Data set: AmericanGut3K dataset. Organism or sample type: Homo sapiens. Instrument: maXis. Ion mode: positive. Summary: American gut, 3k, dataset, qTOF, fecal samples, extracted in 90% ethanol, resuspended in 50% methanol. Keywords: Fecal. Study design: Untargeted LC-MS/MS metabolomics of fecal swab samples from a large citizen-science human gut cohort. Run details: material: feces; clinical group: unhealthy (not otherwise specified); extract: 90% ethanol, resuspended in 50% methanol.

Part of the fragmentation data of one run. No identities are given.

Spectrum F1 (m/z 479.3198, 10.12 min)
95.0886 0.040 | 98.9864 0.242 | 121.0965 0.061 | 162.0517 0.034 | 301.1401 0.042 | 311.1302 0.046 | 312.1498 0.057 | 325.2965 0.057 | 353.0342 0.086 | 365.1882 0.030 | 431.2633 0.055 | 432.3587 0.046 | 436.3467 0.038 | 436.3752 0.036 | 438.9768 0.036 | 459.2801 0.032 | 476.3045 0.050 | 479.3227 1.000

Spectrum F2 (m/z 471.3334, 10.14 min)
89.0638 0.059 | 212.2344 0.108 | 303.1175 0.083 | 335.2160 0.097 | 350.1595 0.073 | 351.3144 0.101 | 406.3333 0.069 | 467.3739 0.097 | 468.4331 0.090 | 468.4947 0.101 | 469.1506 0.062 | 469.2040 0.080 | 469.3101 0.073 | 471.3305 1.000

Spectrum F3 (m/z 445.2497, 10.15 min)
281.0591 0.099 | 304.2139 0.154 | 375.2049 0.160 | 399.1891 0.148 | 399.2448 0.518 | 429.0987 0.111 | 443.0618 0.179 | 443.3031 1.000

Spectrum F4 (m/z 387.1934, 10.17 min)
200.9512 0.135 | 215.1873 0.174 | 297.2878 0.190 | 338.8330 0.262 | 341.1997 0.746 | 385.2224 0.151 | 385.2564 1.000

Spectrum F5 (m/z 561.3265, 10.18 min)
164.1008 0.044 | 185.1223 0.043 | 310.3112 0.085 | 321.2993 0.041 | 380.3348 0.037 | 397.0307 0.043 | 399.2345 0.061 | 469.2940 0.037 | 515.3183 0.114 | 533.3395 0.057 | 559.2936 0.065 | 559.3811 0.909 | 559.5156 0.207 | 561.3252 1.000

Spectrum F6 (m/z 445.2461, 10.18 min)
275.0509 0.043 | 341.1877 0.048 | 399.2403 0.113 | 443.2310 0.043 | 443.2920 0.175 | 443.3355 0.276 | 445.2405 1.000

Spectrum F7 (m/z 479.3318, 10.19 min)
87.0441 0.448 | 98.9829 1.000 | 116.9946 0.707 | 124.9360 0.758 | 267.1722 0.397 | 332.1841 0.276 | 361.1990 0.379 | 370.0641 0.448 | 407.3701 0.552 | 456.2861 0.465 | 476.4168 0.328

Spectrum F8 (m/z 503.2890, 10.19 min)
133.0857 0.041 | 345.2476 0.032 | 353.1944 0.039 | 377.3213 0.041 | 399.2336 0.071 | 428.2754 0.069 | 437.2285 0.032 | 439.0052 0.043 | 457.2739 0.148 | 475.2939 0.059 | 501.3465 0.124 | 503.2823 1.000

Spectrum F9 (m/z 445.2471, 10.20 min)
119.0872 0.230 | 165.0949 0.230 | 167.1447 0.158 | 225.0795 0.127 | 277.7509 0.188 | 341.1961 0.145 | 376.1921 0.182 | 399.1953 0.151 | 399.2387 0.527 | 420.3958 0.194 | 442.3006 0.188 | 443.2462 0.121 | 443.3041 1.000 | 443.4639 0.109

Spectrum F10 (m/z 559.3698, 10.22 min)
87.0462 0.338 | 124.0802 0.268 | 204.1273 0.254 | 210.1087 0.380 | 215.1124 0.338 | 242.2722 0.451 | 253.2714 0.254 | 261.1649 0.423 | 295.1830 0.296 | 408.1566 0.352 | 427.2093 0.380 | 429.2812 0.352 | 457.2946 0.366 | 515.3200 1.000 | 556.3782 0.606 | 557.3821 0.240 | 557.4312 0.296 | 557.4824 0.535

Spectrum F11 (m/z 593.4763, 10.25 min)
175.1317 0.044 | 255.1616 0.037 | 262.1770 0.037 | 309.2811 0.036 | 312.3500 0.027 | 355.0711 0.037 | 391.2061 0.032 | 525.3019 0.027 | 528.3386 0.039 | 571.3383 0.040 | 573.3914 0.037 | 586.2101 0.047 | 590.3055 0.031 | 590.3724 0.099 | 590.4070 0.076 | 591.3795 0.165 | 591.5849 0.042 | 593.4717 1.000

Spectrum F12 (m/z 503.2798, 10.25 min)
89.0569 0.054 | 159.1198 0.083 | 174.1319 0.063 | 245.0685 0.067 | 266.9823 0.045 | 268.9950 0.049 | 341.1890 0.045 | 411.2847 0.040 | 422.9751 0.049 | 457.2672 0.090 | 458.2817 0.108 | 484.4659 0.054 | 500.3885 0.054 | 501.1904 0.043 | 501.3407 0.065 | 501.3819 0.112 | 501.5208 0.058 | 503.2851 1.000

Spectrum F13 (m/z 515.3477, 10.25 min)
89.0536 0.568 | 265.8060 0.514 | 315.9637 0.432 | 389.0964 0.757 | 444.3817 0.649 | 445.0381 0.649 | 472.3995 0.649 | 495.8050 0.946 | 512.5062 1.000 | 513.7983 0.595

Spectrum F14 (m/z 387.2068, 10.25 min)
187.0882 0.045 | 189.2244 0.061 | 216.0741 0.051 | 218.9186 0.063 | 227.0777 0.051 | 283.1428 0.058 | 320.9796 0.061 | 341.1908 0.076 | 384.3353 0.078 | 385.2541 0.384 | 385.3109 0.149 | 387.2022 1.000

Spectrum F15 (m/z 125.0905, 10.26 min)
83.0618 0.170 | 125.0903 1.000

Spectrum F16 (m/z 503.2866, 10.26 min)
279.1879 0.047 | 311.2927 0.034 | 375.1932 0.045 | 399.2286 0.058 | 403.2444 0.047 | 411.2766 0.058 | 433.0035 0.109 | 433.1698 0.038 | 457.2813 0.122 | 459.2870 0.087 | 460.1263 0.034 | 501.3398 0.051 | 501.3849 0.049 | 503.2811 1.000

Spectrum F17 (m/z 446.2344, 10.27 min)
98.9860 0.384 | 133.0865 0.244 | 165.0544 0.256 | 301.1746 0.256 | 341.1884 0.221 | 349.0338 0.326 | 399.2587 0.570 | 443.1861 0.744 | 443.2961 0.675 | 443.3343 1.000 | 444.3059 0.628

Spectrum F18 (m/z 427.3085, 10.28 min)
163.1109 0.579 | 177.1536 0.842 | 226.9480 0.447 | 258.0261 0.474 | 289.0644 0.474 | 340.3253 0.421 | 389.2270 0.842 | 408.2960 0.526 | 410.4459 0.658 | 424.4048 1.000 | 425.2177 0.500 | 425.3270 0.474

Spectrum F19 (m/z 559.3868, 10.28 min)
87.0358 0.057 | 88.0499 0.050 | 159.0870 0.038 | 204.1353 0.051 | 209.1326 0.039 | 226.1156 0.045 | 239.0835 0.053 | 311.3012 0.041 | 404.8579 0.050 | 494.9900 0.038 | 515.3154 0.189 | 516.3073 0.041 | 532.3902 0.039 | 556.5079 0.043 | 557.3246 0.053 | 557.3685 0.048 | 557.5743 0.048 | 559.3817 1.000

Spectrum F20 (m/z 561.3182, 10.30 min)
101.0952 0.058 | 299.3137 0.054 | 322.9723 0.050 | 457.2695 0.102 | 486.2612 0.063 | 515.2720 0.061 | 515.3163 0.081 | 515.3400 0.081 | 518.9739 0.073 | 519.0072 0.050 | 521.0187 0.044 | 558.3112 0.052 | 559.2634 0.058 | 559.3196 0.079 | 559.3788 1.000 | 559.5094 0.330 | 559.6155 0.058

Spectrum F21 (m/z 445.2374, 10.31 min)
146.9985 0.243 | 147.9168 0.207 | 194.0903 0.288 | 241.2353 0.216 | 283.1587 0.297 | 312.1838 0.171 | 341.2042 0.189 | 355.2044 0.153 | 371.2310 0.279 | 399.2144 0.396 | 401.2418 0.198 | 409.1536 0.189 | 428.2255 0.279 | 443.2699 0.261 | 443.2913 0.378 | 443.3323 1.000

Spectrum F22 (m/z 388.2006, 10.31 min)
185.1228 0.168 | 194.0114 0.219 | 252.8112 0.261 | 262.9222 0.252 | 323.9533 0.176 | 341.1928 0.538 | 385.2992 0.151 | 386.2542 0.319 | 388.1985 1.000

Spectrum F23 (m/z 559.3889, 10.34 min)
87.0469 0.053 | 133.0862 0.040 | 217.1829 0.042 | 283.2037 0.055 | 399.2252 0.042 | 469.3435 0.058 | 495.6689 0.076 | 515.3197 0.156 | 516.3201 0.071 | 517.3261 0.044 | 556.4127 0.055 | 556.5065 0.038 | 557.3216 0.036 | 557.3843 0.082 | 557.5106 0.033 | 559.3886 1.000

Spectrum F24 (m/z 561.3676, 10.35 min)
243.2014 0.045 | 303.3069 0.042 | 310.3044 0.051 | 330.8609 0.042 | 334.1657 0.041 | 402.2031 0.047 | 479.3403 0.047 | 515.3177 0.143 | 516.3198 0.065 | 559.3776 1.000 | 559.5142 0.425

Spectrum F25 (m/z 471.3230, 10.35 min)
211.0938 0.041 | 302.9915 0.081 | 304.1706 0.036 | 406.1473 0.096 | 408.9890 0.043 | 428.9943 0.049 | 468.2331 0.051 | 468.2613 0.049 | 469.2839 0.051 | 471.3290 1.000

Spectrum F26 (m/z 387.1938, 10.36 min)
123.0684 0.044 | 257.0457 0.042 | 319.0415 0.046 | 329.1621 0.036 | 342.1946 0.057 | 358.8490 0.082 | 385.2560 0.160 | 387.1993 1.000

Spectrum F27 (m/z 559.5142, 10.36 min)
81.0365 0.136 | 117.0907 0.055 | 133.0862 0.083 | 179.1386 0.091 | 228.0983 0.086 | 334.7371 0.047 | 473.2715 0.047 | 515.3223 0.230 | 516.3221 0.141 | 550.5308 0.047 | 556.3157 0.066 | 556.3637 0.053 | 556.4018 0.064 | 556.9933 0.050 | 557.3700 0.183 | 557.4033 0.130 | 559.5212 1.000

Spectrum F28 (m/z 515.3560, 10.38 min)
146.8763 0.048 | 148.9253 0.076 | 182.0845 0.084 | 250.1513 0.062 | 256.2776 0.062 | 287.1101 0.084 | 457.3388 0.076 | 469.3159 0.121 | 474.9756 0.051 | 479.3367 0.076 | 497.9720 0.059 | 499.2696 0.056 | 513.3694 0.053 | 515.3572 1.000

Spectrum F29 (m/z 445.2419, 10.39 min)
133.9818 0.066 | 284.2261 0.075 | 340.2487 0.040 | 341.1986 0.059 | 341.3833 0.049 | 375.0539 0.075 | 377.1473 0.063 | 385.3022 0.056 | 399.2421 0.098 | 404.9796 0.037 | 427.2209 0.056 | 443.2941 0.234 | 443.3271 0.108 | 445.2451 1.000

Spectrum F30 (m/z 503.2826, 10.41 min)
221.1071 0.051 | 353.1294 0.043 | 357.1767 0.066 | 386.2686 0.074 | 399.2226 0.046 | 400.2487 0.048 | 435.2222 0.059 | 437.1917 0.064 | 437.2397 0.048 | 457.2686 0.171 | 458.2684 0.053 | 459.2798 0.061 | 487.4548 0.053 | 500.9937 0.089 | 501.3258 0.092 | 501.3699 0.048 | 501.4457 0.053 | 503.2791 1.000

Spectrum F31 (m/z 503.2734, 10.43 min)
173.1188 0.217 | 247.2171 0.203 | 339.2042 0.161 | 391.0063 0.175 | 399.2491 0.210 | 405.2292 0.126 | 411.2519 0.119 | 412.1848 0.224 | 427.9645 0.112 | 437.2027 0.224 | 446.9708 0.112 | 457.2672 0.147 | 458.2802 0.182 | 497.8807 0.154 | 500.3622 0.203 | 501.3381 1.000

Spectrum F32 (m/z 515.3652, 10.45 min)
83.0609 0.045 | 121.0657 0.041 | 276.1079 0.050 | 311.2950 0.067 | 317.1307 0.050 | 428.9970 0.039 | 466.8732 0.052 | 467.3578 0.045 | 469.3116 0.041 | 471.3392 0.050 | 477.0099 0.071 | 496.9976 0.037 | 511.8997 0.078 | 513.3388 0.058 | 513.3824 0.039 | 515.3596 1.000

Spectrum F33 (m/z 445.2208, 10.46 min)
106.9648 0.106 | 251.1881 0.090 | 304.2083 0.149 | 329.1478 0.128 | 399.2400 0.383 | 426.3208 0.117 | 442.2301 0.181 | 443.2596 0.160 | 443.3039 1.000

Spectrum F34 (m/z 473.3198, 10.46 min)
83.0115 0.046 | 311.1871 0.057 | 415.2482 0.052 | 443.3603 0.048 | 471.2520 0.044 | 471.3276 1.000 | 473.3163 0.275

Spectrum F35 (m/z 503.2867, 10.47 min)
121.0256 0.045 | 121.1011 0.057 | 387.2403 0.051 | 415.2393 0.047 | 437.1941 0.062 | 437.2372 0.049 | 457.2645 0.079 | 458.2768 0.057 | 497.6057 0.038 | 500.3639 0.051 | 500.4547 0.040 | 500.5258 0.051 | 501.0915 0.066 | 501.2869 0.036 | 501.3245 0.079 | 503.2852 1.000

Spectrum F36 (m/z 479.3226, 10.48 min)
89.0615 0.086 | 98.9845 0.116 | 124.9385 0.157 | 227.2009 0.069 | 311.1427 0.039 | 311.2956 0.035 | 312.1376 0.049 | 337.2043 0.037 | 379.2281 0.048 | 407.1216 0.032 | 434.0098 0.035 | 449.4505 0.032 | 476.3247 0.049 | 476.4317 0.032 | 477.2899 0.041 | 479.3217 1.000

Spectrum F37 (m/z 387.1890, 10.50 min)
91.0599 0.311 | 227.0284 0.340 | 302.9720 0.155 | 316.9843 0.320 | 341.1891 0.350 | 342.1998 0.175 | 385.2535 1.000 | 385.2931 0.417 | 385.3519 0.184 | 385.4155 0.204

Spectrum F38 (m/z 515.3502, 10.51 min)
158.1604 0.050 | 408.7848 0.026 | 469.3169 0.056 | 486.8203 0.037 | 512.3995 0.022 | 512.5047 0.051 | 513.3460 0.024 | 515.3572 1.000

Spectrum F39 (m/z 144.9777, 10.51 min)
121.9678 1.000 | 123.9672 0.055 | 131.9605 0.203 | 132.9640 0.063
